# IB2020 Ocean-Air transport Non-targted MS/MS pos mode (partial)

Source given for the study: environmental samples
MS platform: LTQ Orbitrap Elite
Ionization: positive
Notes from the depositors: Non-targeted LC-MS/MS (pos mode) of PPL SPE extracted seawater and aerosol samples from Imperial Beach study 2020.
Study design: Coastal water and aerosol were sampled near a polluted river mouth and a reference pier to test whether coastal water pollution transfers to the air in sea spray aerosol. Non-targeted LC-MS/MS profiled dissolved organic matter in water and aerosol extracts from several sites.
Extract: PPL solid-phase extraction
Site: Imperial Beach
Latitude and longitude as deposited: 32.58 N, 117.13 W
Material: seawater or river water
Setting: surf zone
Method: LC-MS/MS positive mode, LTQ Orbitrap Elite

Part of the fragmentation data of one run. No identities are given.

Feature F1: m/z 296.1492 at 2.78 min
74.0232 1
110.0594 1
149.0957 5
160.0751 1
165.0906 10
169.0735 1
178.0853 1
191.1061 7
192.1014 5
206.0802 1
208.1329 4
218.1172 1
222.1119 2
223.1324 4
232.0974 1
232.1324 2
236.0906 1
238.1069 10
250.1081 5
250.1431 25
251.1462 1
254.1383 4
263.9508 1
264.1218 1
278.1011 5
278.1370 4
278.1791 2
296.1498 100

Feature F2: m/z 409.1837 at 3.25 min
281.1158 12
285.1100 13
299.1276 12
303.1233 14
304.1168 11
317.1097 14
327.1246 15
331.1228 22
335.1206 12
345.1357 33
346.1266 12
347.1112 14
347.1537 14
349.1371 30
350.1839 17
355.1174 11
359.1223 16
363.1118 15
363.1545 37
365.1193 14
365.1632 12
373.1338 40
377.1323 44
377.1715 16
391.1040 19
391.1457 100
391.1886 54
392.1360 12

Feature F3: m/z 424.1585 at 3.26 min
225.1237 13
287.1255 13
301.1058 17
303.1303 18
305.1078 15
315.1238 19
319.1238 24
333.1014 17
333.1398 19
343.1188 19
345.1351 15
347.1197 36
351.1184 16
351.1550 18
361.1322 42
362.1225 22
363.1464 20
365.1363 27
365.1717 14
375.1132 22
379.1520 39
389.1275 53
389.1680 17
393.1249 35
393.1636 21
407.1404 100
407.1900 36
408.1696 23

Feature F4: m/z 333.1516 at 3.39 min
316.1920 1
333.1510 100

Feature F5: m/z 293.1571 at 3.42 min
105.0331 4
153.1098 2
171.1204 89
172.1237 6
262.1069 2
275.1465 5
293.1567 100

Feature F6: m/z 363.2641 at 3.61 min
300.1263 1
318.1336 1
331.1295 1
332.1129 1
345.1429 1
346.1290 2
346.1657 1
363.2634 100

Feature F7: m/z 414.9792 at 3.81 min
89.0595 38
141.0543 33
185.0274 36
248.1588 33
369.1732 38
383.1790 100
397.1349 57

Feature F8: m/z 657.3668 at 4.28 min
657.3640 100

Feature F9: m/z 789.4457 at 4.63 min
789.4421 100
789.5657 4
789.6241 3

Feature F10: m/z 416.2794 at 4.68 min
137.1189 3
138.1265 5
177.1496 5
178.1572 3
188.1412 3
190.1588 17
218.1887 3
246.2194 2
259.1311 5
274.2155 39
370.2693 4
372.2857 3
380.2559 11
384.2123 3
398.2676 100

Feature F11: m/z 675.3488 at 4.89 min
176.1064 26
177.1113 3
206.1168 3
216.1031 1
234.1114 3
235.1158 1
293.1508 1
601.3459 25
602.3489 9
603.3499 1
675.3461 100

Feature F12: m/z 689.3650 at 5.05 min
129.0543 1
184.0730 1
190.1221 27
191.1266 3
220.1324 10
221.1357 1
230.1154 1
248.1272 22
249.1302 3
307.1650 3
533.2776 1
615.3615 21
616.3642 7
689.3622 100

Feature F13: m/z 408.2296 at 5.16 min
287.0202 4
390.2214 29
408.2257 100

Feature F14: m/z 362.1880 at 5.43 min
100.0389 1
110.0595 1
118.0493 1
192.0680 2
210.0787 2
280.1897 2
298.2006 20
344.1877 2
362.1882 100

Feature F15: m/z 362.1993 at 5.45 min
100.0386 3
110.0594 8
118.0494 5
192.0682 9
210.0787 11
280.1894 10
298.2001 100
299.2030 4
344.1883 7

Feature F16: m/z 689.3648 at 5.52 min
176.1064 40
177.1109 5
184.0730 2
206.1170 5
215.1277 3
216.1014 1
234.1117 4
293.1475 2
601.3461 35
602.3496 13
689.3621 100

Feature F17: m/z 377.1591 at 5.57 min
143.1198 20
175.1225 4
239.1069 4
243.1361 4
257.1151 4
267.1378 4
271.1317 7
281.1173 4
285.1496 5
289.1416 4
299.1278 6
299.1647 4
303.1231 4
313.1434 8
313.1804 5
315.1578 4
317.1394 10
327.2048 14
331.1540 12
331.1906 4
341.1428 5
341.1700 6
345.1371 6
345.2156 7
359.1494 14
359.1863 9
359.2313 82
377.1555 100

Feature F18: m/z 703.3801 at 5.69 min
58.9069 1
60.9925 1
66.0682 1
81.0700 1
93.0690 2
121.0279 1
126.1065 1
155.0693 2
163.0738 1
169.9552 1
190.1219 40
191.1271 3
220.1324 14
248.1271 27
279.7949 1
288.6883 1
307.1629 4
331.0926 1
464.2761 2
497.3484 1
533.2781 4
615.3607 27
703.3784 100

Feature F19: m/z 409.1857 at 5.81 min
119.0856 7
161.0961 7
163.0757 7
167.0706 7
173.0960 8
175.1123 7
229.1224 8
257.1180 6
271.1314 10
285.1487 8
289.1444 8
299.1284 8
303.1257 7
313.1414 10
317.1407 7
331.1538 11
333.1321 6
345.1710 7
349.1270 9
359.1497 7
363.1870 7
365.1525 11
373.1645 7
377.1178 11
377.1573 15
391.1292 11
391.1753 20
409.1867 100

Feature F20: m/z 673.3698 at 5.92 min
156.1019 2
176.1065 42
177.1130 4
184.0735 1
206.1170 7
234.1118 6
323.3727 1
501.2605 2
585.3516 36
586.3569 6
673.3677 100

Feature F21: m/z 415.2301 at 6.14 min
89.0592 2
133.0856 1
136.1123 1
269.2083 1
287.2195 1
323.1652 1
327.1595 1
351.1579 1
351.1941 1
353.1744 1
355.1544 1
369.1688 1
369.2015 1
371.1832 1
383.1514 1
397.1588 1
397.2064 1
415.2289 100

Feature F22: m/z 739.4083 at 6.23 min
739.4059 100

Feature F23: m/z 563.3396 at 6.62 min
75.8925 1
95.0848 2
108.1353 1
109.0644 1
109.1011 1
123.0803 1
131.1179 1
133.1006 1
135.0806 1
145.1009 2
147.0806 1
149.0952 1
153.0548 1
153.0909 2
159.1169 2
161.0587 1
165.1271 1
167.8183 1
181.0862 1
195.9141 1
241.1210 2
244.0964 1
299.9486 1
347.1623 1
461.0415 1
545.2224 3
547.6115 1
563.3429 100

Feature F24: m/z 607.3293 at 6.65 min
84.9341 2
84.9521 2
95.0488 2
95.8670 2
97.9248 2
108.9821 2
109.1008 2
125.0590 2
127.0575 2
134.1346 2
138.0924 2
145.0495 6
148.9761 2
161.0956 2
166.0853 3
174.1786 2
179.0697 2
255.1027 3
259.1302 2
265.7835 2
265.9479 2
268.0860 2
270.7298 3
274.8026 2
284.7449 2
291.0855 2
479.0709 2
607.3351 100

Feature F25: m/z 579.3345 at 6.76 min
131.1166 1
170.1519 1
249.1823 1
346.2675 1
426.2603 1
438.2977 1
451.2271 1
462.3375 1
542.3569 1
560.3749 4
561.3798 3
579.3276 100

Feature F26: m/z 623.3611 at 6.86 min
55.9271 5
80.8941 5
91.9398 5
93.0698 5
102.9416 5
107.0846 5
116.0584 5
159.1171 5
167.0715 5
173.8535 5
174.8943 5
217.0694 5
235.1352 5
238.2301 4
239.0031 5
307.2480 4
463.2078 10
500.1747 9
513.2094 5
521.3507 5
523.1193 5
623.3616 100

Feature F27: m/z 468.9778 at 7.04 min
169.0126 5
174.0670 12
175.0747 5
176.0785 1
186.0153 2
300.9707 1
324.0613 1
326.9501 1
342.0717 1
468.9763 100

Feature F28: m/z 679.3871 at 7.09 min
54.9615 5
56.9277 4
65.8911 5
67.9623 5
86.9053 5
90.9102 5
116.1448 4
156.9094 5
177.0907 5
186.1128 14
187.1135 9
189.1286 8
203.9986 5
306.3506 5
312.3864 5
315.3214 5
374.1291 5
424.9714 5
425.0276 5
580.2054 5
679.3894 100

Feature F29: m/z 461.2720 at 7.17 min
107.0846 1
109.0640 1
109.1000 1
119.0844 1
123.0796 1
135.0792 1
151.0743 1
159.1152 1
161.0954 1
163.0744 1
163.1100 1
177.0897 1
201.1259 1
205.1211 1
217.1206 1
229.1208 1
273.1494 1
333.1641 1
341.1720 1
357.1994 1
365.1703 1
383.1806 1
397.2344 1
417.1850 1
425.2267 1
429.1835 1
443.1988 1
461.2696 100

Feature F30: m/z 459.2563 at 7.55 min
89.0593 100
107.0849 54
109.0645 35
109.1006 48
121.0279 34
123.0800 31
133.0854 95
137.0956 34
145.1005 31
149.0957 41
151.0744 42
157.1007 37
159.1165 40
167.1063 32
171.1157 38
189.0899 33
191.1060 39
217.1220 37
219.1009 33
221.1528 35
229.1216 34
381.2067 40
395.2189 35
399.1768 33
415.2070 44
427.1695 39
441.1755 63
441.2239 44

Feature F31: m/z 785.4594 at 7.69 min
51.0236 3
62.0436 3
82.9052 3
95.9762 3
155.8767 3
179.9959 3
184.0718 5
186.1326 3
190.0869 3
296.0633 3
331.7200 3
340.3165 3
350.8773 3
368.0657 3
493.5384 4
529.3509 10
689.4126 13
707.4223 27
725.4341 94
767.4553 15
785.4560 100

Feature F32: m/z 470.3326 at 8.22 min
75.9798 3
133.0865 7
138.0838 3
164.0521 3
169.0140 7
170.0169 5
171.1375 100
175.0721 3
233.7656 3
277.3433 3
300.9854 3
327.9577 4
380.2440 6
392.3454 3
406.2546 7
442.8072 3
452.2408 4

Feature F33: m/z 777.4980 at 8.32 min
61.9405 2
79.9781 1
84.0197 2
87.0389 1
87.1117 2
123.1460 2
155.9766 2
184.0741 6
185.0478 2
218.0043 2
219.0920 2
257.1749 7
258.1779 6
271.8944 2
378.6571 2
504.0277 2
521.2330 25
521.3044 2
574.8703 2
610.2786 2
777.4956 100

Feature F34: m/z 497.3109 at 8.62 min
95.0852 53
107.0854 50
109.1003 74
115.0752 35
115.9900 36
121.0640 39
121.1004 59
135.0798 75
149.0954 42
151.1106 41
173.0963 36
184.0724 56
189.0893 49
195.1154 37
205.1207 70
231.0829 70
237.1856 37
251.1061 45
262.8495 36
267.1362 37
313.1767 38
353.8275 38
361.1744 36
369.2017 41
395.1814 35
421.2553 37
453.2164 63
459.2895 100

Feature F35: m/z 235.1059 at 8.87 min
111.0532 22
151.0386 53
152.0419 3
235.1056 100

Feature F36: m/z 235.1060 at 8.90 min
111.0532 17
151.0385 47
152.0417 1
235.1055 100

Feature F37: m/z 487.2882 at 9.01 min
89.0596 5
109.1013 8
119.0856 7
121.1015 5
123.0803 6
124.9995 8
133.0863 9
133.1018 7
135.0806 6
151.0758 7
159.0796 6
161.0960 8
165.0908 5
169.0262 6
171.1168 6
187.1470 6
201.0901 5
205.1225 6
207.1391 5
219.1017 5
231.1379 6
283.1706 5
301.1762 6
313.1805 5
319.1158 9
359.1824 13
443.2351 8
487.2839 100

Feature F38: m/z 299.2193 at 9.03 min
133.1008 1
143.0851 1
157.1011 1
173.1326 1
183.1167 1
187.1119 1
197.1329 1
211.1110 1
211.1479 1
221.1338 1
225.1267 3
225.1632 1
239.1073 2
239.1416 3
239.1795 1
253.1223 1
253.1579 2
253.1949 2
257.1164 1
257.1525 1
263.1794 1
267.1375 1
271.1685 1
281.1543 3
281.1887 3
287.9998 1
299.2209 100

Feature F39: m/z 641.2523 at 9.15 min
149.0962 2
184.0720 5
221.1540 3
305.1556 17
323.1461 4
341.1565 3
367.1116 16
385.1970 5
399.2354 3
423.1968 2
513.3376 100

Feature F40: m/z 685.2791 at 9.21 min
63.0610 2
69.9595 2
102.0868 3
104.1066 3
126.0408 2
138.1353 3
145.0994 2
157.1564 2
160.7989 3
163.1108 4
165.9536 2
184.0727 12
195.1759 2
233.1140 3
331.1592 2
357.2231 4
360.0933 2
411.1341 2
434.4884 2
443.2566 5
557.3712 100
559.6483 2
599.5746 2
612.2456 2
630.8242 2
641.3624 34

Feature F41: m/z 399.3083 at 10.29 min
142.9380 1
399.3069 100

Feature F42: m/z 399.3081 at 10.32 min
142.9384 1
399.3083 100

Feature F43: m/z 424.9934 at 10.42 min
69.0699 2
95.0851 2
107.0849 1
109.1009 2
119.0853 1
152.8490 1
173.0968 1
175.1469 1
184.8985 1
234.0379 1
247.1475 3
250.1344 1
302.2029 1
315.0338 1
339.1904 3
407.2914 3
424.9922 100

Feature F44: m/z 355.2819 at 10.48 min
355.2445 53
355.2809 100

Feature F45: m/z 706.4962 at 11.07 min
85.1004 2
109.1006 2
127.8498 2
132.9123 2
184.0729 4
232.2446 2
252.7689 2
283.2615 6
327.0748 5
328.0797 3
335.2953 3
353.0127 2
361.3868 2
439.1992 7
451.1942 4
453.2162 3
454.2164 6
495.2633 100
548.2760 2
551.3254 83
551.3987 3
580.3586 7
607.3878 27
638.6158 3
663.4456 4

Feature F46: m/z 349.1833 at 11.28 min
348.0559 2
349.0648 20
349.1826 100

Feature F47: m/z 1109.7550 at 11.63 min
56.0730 6
58.0702 6
60.9300 6
74.9625 6
80.8936 6
92.9035 6
100.9985 6
187.2261 7
260.7656 10
385.1751 24
413.3114 6
563.6569 6
575.0440 7
639.8395 7
640.7274 7
999.7462 6
1109.7522 100

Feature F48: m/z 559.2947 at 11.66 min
559.2926 100

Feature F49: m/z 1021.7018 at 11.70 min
50.8957 1
52.9136 1
65.9703 1
66.9020 1
68.9908 1
76.9820 1
134.9860 1
178.1352 1
193.1461 1
215.1416 1
510.0416 1
553.5853 1
588.2701 1
674.9659 1
732.4723 1
828.8599 1
959.8051 1
1021.6977 100

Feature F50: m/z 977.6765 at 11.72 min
977.6715 100
977.8409 4
977.9212 4

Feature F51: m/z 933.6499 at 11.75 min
933.6459 100
933.8793 3
